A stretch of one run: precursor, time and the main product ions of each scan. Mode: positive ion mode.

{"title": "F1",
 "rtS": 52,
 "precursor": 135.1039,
 "m_z": [76.925,89.063,91.053,107.050,117.094,118.066,119.090,135.105],
 "intensity": [15,45,25,38,25,22,20,100]}

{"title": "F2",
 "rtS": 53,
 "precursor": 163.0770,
 "m_z": [82.874,105.036,113.964,115.040,116.081,117.040,119.001,126.972,127.140,129.052,131.052,136.833,142.051,145.086,152.061,160.800,163.079],
 "intensity": [28,100,34,31,33,43,53,46,7,38,53,12,55,39,52,28,81]}

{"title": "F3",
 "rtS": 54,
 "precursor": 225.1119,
 "m_z": [105.035,112.091,114.053,114.095,125.060,127.041,127.114,136.078,141.055,141.957,165.091,173.130,179.068,182.984,186.089,189.138,193.065,202.987,207.063,207.137,220.873,225.112],
 "intensity": [17,17,20,20,22,18,19,16,19,26,17,18,19,17,22,16,17,23,23,17,17,100]}

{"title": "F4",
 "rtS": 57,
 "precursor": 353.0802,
 "m_z": [95.051,97.066,114.092,115.093,151.099,171.085,182.086,183.099,185.016,185.108,187.121,190.069,195.068,195.095,221.036,223.089,231.129,240.982,255.014,261.021,351.208,353.083],
 "intensity": [31,38,35,32,30,39,54,92,39,30,31,36,49,38,34,67,44,39,31,29,31,100]}

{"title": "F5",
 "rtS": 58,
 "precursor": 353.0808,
 "m_z": [99.084,135.081,143.112,153.117,168.942,172.811,181.106,183.101,193.082,209.075,225.115,238.071,255.075,257.086,268.079,268.196,285.058,309.132,334.304,337.203,351.233,353.083],
 "intensity": [90,93,93,81,88,88,78,82,86,78,77,81,79,82,77,85,92,81,78,81,77,100]}

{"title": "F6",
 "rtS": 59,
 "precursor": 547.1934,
 "m_z": [106.075,162.012,174.060,199.089,211.070,213.021,223.092,233.079,265.041,281.099,291.034,303.122,307.052,329.083,337.105,338.107,345.179,355.106,365.142,365.179,389.147,451.070],
 "intensity": [7,9,8,7,7,7,7,16,8,8,7,7,7,7,100,36,11,9,12,7,7,8]}

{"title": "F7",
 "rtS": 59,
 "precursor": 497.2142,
 "m_z": [185.083,186.090,195.001,210.112,227.092,267.074,281.104,290.123,295.197,303.039,303.132,328.024,330.058,333.211,334.108,337.107,338.109,339.111,360.110,365.144,367.126,440.047],
 "intensity": [19,7,7,7,14,8,8,7,6,6,6,7,7,6,6,100,30,7,6,7,6,6]}

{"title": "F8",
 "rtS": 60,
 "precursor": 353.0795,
 "m_z": [114.094,123.084,125.064,141.091,145.059,160.069,169.050,183.102,193.088,197.060,197.083,199.146,217.082,247.090,247.922,263.164,285.167,289.125,302.150,351.162,351.202,353.084],
 "intensity": [48,36,38,46,67,45,40,100,44,46,45,38,42,40,38,39,39,36,50,42,52,81]}

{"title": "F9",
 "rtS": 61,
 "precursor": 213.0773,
 "m_z": [85.062,105.037,113.063,123.084,125.062,137.024,148.969,149.059,150.064,151.039,151.072,153.061,167.074,177.051,178.093,179.110,181.079,184.071,195.069,195.105,197.080,213.079],
 "intensity": [37,37,36,44,93,36,36,61,100,48,80,47,55,43,40,39,36,36,86,67,36,95]}

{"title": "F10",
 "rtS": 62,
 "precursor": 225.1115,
 "m_z": [87.048,94.079,99.042,125.059,125.104,139.112,151.090,153.093,159.979,161.065,167.140,169.068,170.063,173.132,191.076,195.037,197.007,199.100,207.100,207.143,208.140,225.112],
 "intensity": [15,17,14,15,15,16,15,17,22,15,15,17,16,15,16,18,15,15,16,17,19,100]}

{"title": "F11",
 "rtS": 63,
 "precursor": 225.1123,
 "m_z": [107.048,114.093,126.015,133.106,137.061,149.117,161.095,165.055,166.063,167.075,167.125,171.098,172.939,188.075,190.997,200.987,206.094,206.114,207.107,207.135,209.156,225.110],
 "intensity": [23,39,21,21,21,21,21,22,20,22,19,20,20,20,20,22,22,23,21,25,36,100]}

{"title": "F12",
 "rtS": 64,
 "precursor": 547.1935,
 "m_z": [77.994,205.095,208.987,231.069,233.080,237.124,258.097,290.814,297.126,306.158,313.094,317.092,337.107,338.109,341.125,346.044,349.049,365.141,378.129,389.150,401.088,412.147],
 "intensity": [6,6,7,6,22,6,6,6,7,7,7,6,100,28,7,6,6,14,6,6,7,6]}

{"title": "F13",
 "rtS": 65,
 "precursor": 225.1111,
 "m_z": [97.031,99.048,109.116,114.093,125.063,129.086,131.002,140.056,141.961,151.114,160.992,165.912,167.104,181.090,184.088,191.181,193.088,200.978,207.104,207.144,215.028,225.113],
 "intensity": [19,16,15,40,19,14,18,14,15,15,16,15,16,15,19,18,30,14,25,22,19,100]}

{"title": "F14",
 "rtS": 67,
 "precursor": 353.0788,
 "m_z": [99.056,101.063,118.086,127.046,136.113,163.079,168.069,181.088,183.102,190.110,191.008,196.082,239.081,239.128,265.038,267.063,286.138,315.074,315.145,317.142,351.217,353.077],
 "intensity": [43,46,37,40,47,46,54,48,100,52,41,58,39,41,56,49,52,38,51,52,75,86]}

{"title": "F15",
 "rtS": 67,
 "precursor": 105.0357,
 "m_z": [95.051,105.035],
 "intensity": [18,100]}

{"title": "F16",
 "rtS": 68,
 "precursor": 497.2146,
 "m_z": [137.059,153.058,167.074,173.051,181.063,185.082,194.055,199.038,212.088,225.107,227.040,227.083,239.091,277.137,299.117,311.120,337.108,338.109,339.119,346.047,379.052,477.039],
 "intensity": [4,5,5,5,4,26,8,4,4,4,5,5,5,4,4,4,100,27,7,4,4,4]}

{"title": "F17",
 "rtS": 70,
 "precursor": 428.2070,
 "m_z": [114.093,138.064,149.062,163.155,177.083,199.092,205.196,224.076,225.117,226.113,237.979,239.129,241.090,251.162,271.088,294.016,298.138,319.106,339.108,341.135,365.095,426.163],
 "intensity": [100,9,20,11,9,8,10,9,20,14,10,12,10,11,9,12,10,10,9,12,12,9]}

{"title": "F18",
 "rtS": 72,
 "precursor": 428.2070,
 "m_z": [114.093,149.063,150.064,163.077,167.071,184.104,195.070,217.070,217.158,223.093,225.117,233.087,237.097,239.078,241.099,263.035,267.120,272.133,337.660,372.087,377.838,391.110],
 "intensity": [100,21,16,15,16,17,18,15,16,16,16,20,15,15,15,16,15,16,18,16,20,16]}

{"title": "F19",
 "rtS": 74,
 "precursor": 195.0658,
 "m_z": [87.058,89.063,97.994,105.035,107.089,109.114,111.046,126.042,135.005,135.083,141.096,148.019,149.146,151.087,158.975,165.047,169.086,169.141,170.966,177.060,177.121,195.067],
 "intensity": [34,39,35,32,47,54,40,37,34,32,34,52,42,37,31,34,46,49,30,30,49,100]}

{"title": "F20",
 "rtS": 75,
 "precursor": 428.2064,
 "m_z": [114.092,115.100,134.885,149.061,173.072,184.115,193.201,202.034,223.098,239.069,241.101,249.043,257.140,261.108,264.094,265.140,269.136,271.020,275.162,348.110,377.193,406.421],
 "intensity": [100,28,17,23,16,19,14,15,14,20,17,17,14,17,18,15,14,18,18,15,14,17]}

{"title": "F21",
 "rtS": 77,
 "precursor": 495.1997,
 "m_z": [133.052,141.056,170.091,185.084,211.119,217.020,220.091,227.091,237.079,272.111,276.053,281.104,285.073,298.131,317.123,318.123,323.117,337.105,338.111,339.115,365.141,433.160],
 "intensity": [6,6,6,16,8,6,8,10,6,6,6,8,7,7,7,6,7,100,30,12,6,8]}

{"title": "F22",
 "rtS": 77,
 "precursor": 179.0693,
 "m_z": [83.988,92.054,97.062,114.055,118.049,119.048,120.079,125.100,139.967,141.097,143.109,145.050,147.041,150.015,151.080,157.086,158.034,160.110,160.135,162.080,168.041,179.070],
 "intensity": [73,70,73,51,76,63,76,73,95,59,55,87,65,100,88,43,38,71,52,38,72,93]}

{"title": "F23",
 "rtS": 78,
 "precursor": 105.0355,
 "m_z": [86.441,105.036],
 "intensity": [32,100]}

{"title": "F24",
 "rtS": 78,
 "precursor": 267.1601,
 "m_z": [95.090,107.093,114.100,127.079,131.084,136.078,136.931,147.077,181.130,182.102,183.013,191.068,191.109,203.097,209.122,223.026,225.029,233.146,238.092,245.072,255.068,264.950],
 "intensity": [68,100,74,64,76,75,57,81,85,76,56,58,60,66,77,69,58,66,69,76,62,62]}

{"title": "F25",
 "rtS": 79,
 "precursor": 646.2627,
 "m_z": [149.061,149.095,150.065,207.034,211.029,275.158,291.190,312.293,315.123,316.133,332.152,333.196,337.106,365.069,385.094,398.174,413.144,415.179,436.883,463.157,546.534,559.624],
 "intensity": [77,16,24,12,14,14,12,14,100,12,21,18,64,14,12,12,12,12,14,13,12,15]}

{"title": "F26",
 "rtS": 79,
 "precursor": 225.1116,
 "m_z": [107.087,111.050,114.091,119.051,137.098,141.855,142.960,144.001,147.077,158.079,163.077,165.091,167.099,172.067,179.113,189.166,203.061,205.071,209.085,209.154,211.012,225.111],
 "intensity": [49,34,60,39,58,38,35,39,37,37,67,37,45,44,36,35,34,44,48,36,34,100]}

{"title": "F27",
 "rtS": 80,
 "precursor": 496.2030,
 "m_z": [115.042,171.814,180.061,185.084,194.053,204.934,209.080,211.090,239.204,269.177,281.099,287.080,293.046,299.118,323.121,325.132,336.769,337.106,338.110,339.111,351.143,365.160],
 "intensity": [7,6,6,25,7,7,9,6,7,6,7,8,7,7,11,8,6,100,20,6,7,6]}

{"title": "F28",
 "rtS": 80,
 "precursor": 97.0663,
 "m_z": [96.083,97.040,97.066,97.103],
 "intensity": [49,88,100,25]}

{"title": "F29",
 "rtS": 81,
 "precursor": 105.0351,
 "m_z": [84.974,105.036],
 "intensity": [34,100]}

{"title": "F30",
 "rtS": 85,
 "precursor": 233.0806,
 "m_z": [97.068,99.046,101.094,109.104,137.062,139.075,145.105,155.114,156.869,163.112,172.070,179.003,179.078,199.104,202.065,215.022,215.127,217.114,218.076,224.195,226.110,233.080],
 "intensity": [19,14,15,16,16,15,16,15,15,14,16,21,16,28,15,15,17,20,20,15,16,100]}

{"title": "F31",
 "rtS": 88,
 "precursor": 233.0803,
 "m_z": [95.096,105.035,107.089,109.071,110.974,119.103,133.074,137.061,139.077,144.101,153.092,155.074,176.101,177.163,182.081,196.138,197.133,200.097,215.097,217.146,225.068,233.080],
 "intensity": [8,7,8,10,9,9,10,11,7,9,7,14,9,9,9,9,12,11,9,7,10,100]}

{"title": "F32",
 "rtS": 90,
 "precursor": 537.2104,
 "m_z": [183.107,195.001,202.150,223.093,225.114,231.060,241.062,253.275,267.123,275.020,305.105,310.367,315.135,330.130,337.107,338.111,339.111,365.139,366.136,367.142,373.123,485.167],
 "intensity": [7,6,6,6,12,7,6,7,6,6,6,7,6,8,100,15,8,11,6,9,8,6]}

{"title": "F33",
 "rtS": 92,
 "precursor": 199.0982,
 "m_z": [81.071,91.057,95.049,111.081,115.096,128.040,135.084,141.096,145.055,153.056,154.085,155.072,157.053,163.078,165.094,169.081,180.994,181.087,181.125,182.132,183.103,199.095],
 "intensity": [51,40,75,52,60,44,51,42,37,49,42,50,60,58,78,56,47,45,100,40,52,79]}

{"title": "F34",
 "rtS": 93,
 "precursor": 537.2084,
 "m_z": [149.062,165.063,190.110,223.098,225.111,226.119,234.116,239.094,271.917,273.029,279.087,311.149,313.133,323.114,337.107,338.109,365.136,366.134,381.113,399.151,433.127,534.211],
 "intensity": [6,6,9,8,14,5,7,6,5,6,7,6,6,7,100,22,12,6,5,5,6,5]}

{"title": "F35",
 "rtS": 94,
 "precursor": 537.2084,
 "m_z": [149.060,177.097,181.004,195.070,213.113,223.098,225.112,226.110,227.055,311.054,315.120,317.131,337.108,337.151,338.113,359.130,365.137,366.202,379.033,409.170,430.137,503.246],
 "intensity": [17,7,8,8,7,12,23,8,7,8,7,10,100,9,20,7,22,9,8,7,8,7]}

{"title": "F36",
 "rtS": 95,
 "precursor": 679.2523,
 "m_z": [106.052,149.924,230.930,235.005,261.050,284.023,287.094,325.168,330.130,336.273,337.108,337.146,338.109,348.121,365.138,366.139,366.217,367.100,368.198,385.100,416.696,642.969],
 "intensity": [7,6,6,6,8,6,7,6,7,8,53,6,11,6,100,18,6,6,6,6,6,6]}

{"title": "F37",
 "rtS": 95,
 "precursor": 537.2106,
 "m_z": [167.068,177.205,183.088,193.132,195.070,201.052,223.093,225.111,259.065,263.093,267.146,274.160,281.143,307.154,337.108,338.110,339.112,340.134,341.165,365.140,391.244,416.124],
 "intensity": [6,6,6,8,6,6,7,15,7,6,6,7,12,7,100,43,12,7,7,9,6,7]}

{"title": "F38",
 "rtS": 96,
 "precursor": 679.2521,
 "m_z": [147.114,163.081,223.035,260.055,332.808,337.109,338.110,355.073,362.865,365.137,365.192,366.142,367.252,368.191,387.102,392.223,407.158,475.191,515.164,539.055,597.164,602.036],
 "intensity": [6,6,6,7,6,67,17,8,6,100,6,20,8,7,6,7,7,7,7,7,6,6]}

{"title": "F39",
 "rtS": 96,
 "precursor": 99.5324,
 "m_z": [80.996,81.073,98.020],
 "intensity": [100,77,41]}

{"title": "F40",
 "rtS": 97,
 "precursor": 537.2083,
 "m_z": [103.042,149.062,153.063,158.124,160.989,185.127,221.079,225.113,243.072,256.158,277.098,292.175,293.151,295.125,307.105,334.126,335.140,337.107,338.109,365.136,426.134,447.131],
 "intensity": [5,5,5,6,6,6,6,12,6,6,5,5,6,5,5,5,5,100,26,8,5,6]}

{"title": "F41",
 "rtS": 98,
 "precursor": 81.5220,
 "m_z": [81.019,81.071],
 "intensity": [98,100]}

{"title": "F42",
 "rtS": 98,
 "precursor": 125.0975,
 "m_z": [83.088,84.962,96.077,97.105,107.060,107.087,125.099],
 "intensity": [58,55,31,75,55,100,73]}

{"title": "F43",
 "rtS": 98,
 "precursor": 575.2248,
 "m_z": [99.076,149.061,150.104,185.084,233.079,247.105,261.082,261.116,261.172,262.112,262.159,265.109,307.119,316.965,322.085,337.057,337.105,338.110,365.138,371.173,374.155,381.161],
 "intensity": [13,17,16,12,14,18,17,31,13,13,15,13,13,14,15,13,100,21,35,13,14,14]}

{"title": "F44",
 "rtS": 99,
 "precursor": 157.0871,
 "m_z": [83.083,93.074,95.084,97.063,111.081,111.115,113.092,116.976,125.006,127.082,128.112,139.078,139.096,140.077,140.110,140.843,141.090,142.004,142.891,155.106,157.090],
 "intensity": [43,37,83,45,52,16,36,35,37,51,44,89,37,33,60,13,71,17,19,56,100]}

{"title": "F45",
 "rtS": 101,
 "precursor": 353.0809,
 "m_z": [85.095,103.040,114.091,141.041,169.055,174.075,179.110,188.139,195.068,195.098,198.083,203.165,213.044,223.095,245.016,261.043,267.139,299.193,317.114,334.186,334.311,351.210],
 "intensity": [60,66,58,66,55,52,100,55,60,66,65,66,62,84,90,55,57,55,60,58,55,71]}

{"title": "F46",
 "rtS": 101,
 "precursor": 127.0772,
 "m_z": [77.999,83.092,84.960,99.052,99.084,100.078,125.022,127.076],
 "intensity": [19,95,66,74,77,87,100,97]}

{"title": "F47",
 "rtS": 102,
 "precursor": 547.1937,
 "m_z": [98.975,169.022,178.133,193.054,199.100,213.122,215.091,233.078,235.089,241.080,334.748,337.108,337.182,338.113,339.127,353.074,357.091,416.112,421.690,446.669],
 "intensity": [5,4,5,5,4,4,5,12,4,4,4,100,4,21,6,4,4,6,5,5]}

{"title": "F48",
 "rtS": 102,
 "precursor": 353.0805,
 "m_z": [90.064,114.091,129.057,130.048,153.107,181.087,203.052,222.091,223.094,241.145,245.075,250.933,253.177,255.021,260.860,265.167,280.107,301.159,307.094,325.867,351.184,353.083],
 "intensity": [49,47,51,65,65,45,46,61,100,44,57,44,66,45,43,57,48,43,44,64,43,68]}

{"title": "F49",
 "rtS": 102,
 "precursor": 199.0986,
 "m_z": [85.103,95.052,99.044,107.087,109.072,110.097,120.020,121.066,123.078,128.962,135.081,145.062,153.095,155.049,155.076,163.081,165.055,181.088,181.143,182.046,183.101,199.102],
 "intensity": [47,51,51,50,64,49,58,48,61,48,62,53,100,64,50,76,60,92,52,68,64,63]}

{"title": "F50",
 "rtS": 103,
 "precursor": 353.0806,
 "m_z": [86.072,91.055,126.095,151.112,155.062,165.126,171.106,175.134,181.057,186.089,210.052,215.106,223.116,225.118,257.076,278.095,317.085,317.156,319.135,336.255,351.213,353.077],
 "intensity": [34,34,34,41,49,42,37,34,50,36,50,46,40,37,35,40,37,36,35,36,44,100]}

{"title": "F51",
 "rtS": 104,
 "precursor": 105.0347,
 "m_z": [105.036,105.071],
 "intensity": [100,33]}

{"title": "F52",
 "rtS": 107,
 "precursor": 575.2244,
 "m_z": [165.057,197.092,223.095,225.124,227.089,233.085,237.112,261.118,265.102,313.132,315.175,317.099,337.104,338.111,344.149,363.134,365.138,365.221,366.148,368.159,415.123,427.124],
 "intensity": [26,24,46,25,33,24,21,22,45,24,22,21,79,32,23,24,100,22,39,21,22,24]}

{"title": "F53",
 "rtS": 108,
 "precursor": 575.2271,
 "m_z": [199.097,207.137,228.093,232.152,240.128,242.174,243.109,248.761,251.106,259.776,261.109,283.156,295.087,299.155,314.355,323.167,336.248,337.105,365.139,381.157,459.118,561.177],
 "intensity": [23,24,22,21,25,23,25,24,26,29,65,24,22,24,23,25,22,100,57,21,21,23]}

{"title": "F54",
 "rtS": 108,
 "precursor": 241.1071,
 "m_z": [95.051,100.073,105.035,121.064,125.102,149.101,158.086,163.018,164.086,165.095,169.081,180.112,181.064,183.102,189.130,197.083,197.113,205.054,205.105,207.097,239.081,241.111],
 "intensity": [81,50,68,45,52,63,45,50,46,52,46,51,46,76,46,46,58,49,48,45,54,100]}

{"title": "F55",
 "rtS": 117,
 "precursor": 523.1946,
 "m_z": [209.082,279.083,283.150,291.089,321.137,323.147,337.107,337.162,338.110,365.137,485.358,495.414],
 "intensity": [12,4,4,6,5,6,100,4,15,4,7,5]}

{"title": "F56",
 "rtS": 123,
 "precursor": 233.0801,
 "m_z": [83.052,111.088,118.052,125.060,143.076,149.102,150.097,155.114,157.086,166.050,170.122,183.063,196.104,197.121,214.072,214.113,216.167,217.112,218.076,219.034,221.870,233.078],
 "intensity": [11,12,24,11,20,11,11,12,18,12,13,15,11,18,10,10,11,11,11,13,11,100]}

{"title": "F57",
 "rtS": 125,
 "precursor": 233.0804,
 "m_z": [80.024,99.045,112.083,118.051,125.059,139.077,153.033,153.129,179.111,186.113,196.999,197.118,199.098,199.137,202.017,209.053,210.086,212.076,214.141,215.092,217.108,233.078],
 "intensity": [9,9,9,9,8,15,10,9,14,9,9,15,12,13,9,10,10,18,9,8,16,100]}

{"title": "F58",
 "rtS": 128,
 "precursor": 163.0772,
 "m_z": [90.951,92.937,105.037,107.085,123.049,123.895,127.079,133.058,135.081,137.098,144.048,144.113,144.992,145.064,163.079],
 "intensity": [29,8,98,19,27,7,14,28,33,19,27,23,20,21,100]}

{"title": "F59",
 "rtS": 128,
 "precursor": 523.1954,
 "m_z": [195.100,209.080,245.152,253.085,267.121,281.140,283.150,337.106,338.110,339.144],
 "intensity": [6,18,4,4,5,4,8,100,22,5]}

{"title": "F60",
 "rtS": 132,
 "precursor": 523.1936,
 "m_z": [145.058,196.107,209.078,209.149,213.120,227.163,234.125,251.128,265.111,267.117,269.121,279.121,281.136,283.083,283.120,297.140,332.101,337.106,338.111,339.112,347.155,382.163],
 "intensity": [5,7,7,7,5,5,7,12,7,6,6,6,7,4,5,5,5,100,19,5,8,5]}

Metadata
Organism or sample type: Homo sapiens
Mass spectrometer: maXis
Preparation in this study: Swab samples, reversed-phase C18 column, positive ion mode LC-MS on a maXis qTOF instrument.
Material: swab, nose
Method: C18 column, positive mode, maXis
Project: Surferbiome Morocco
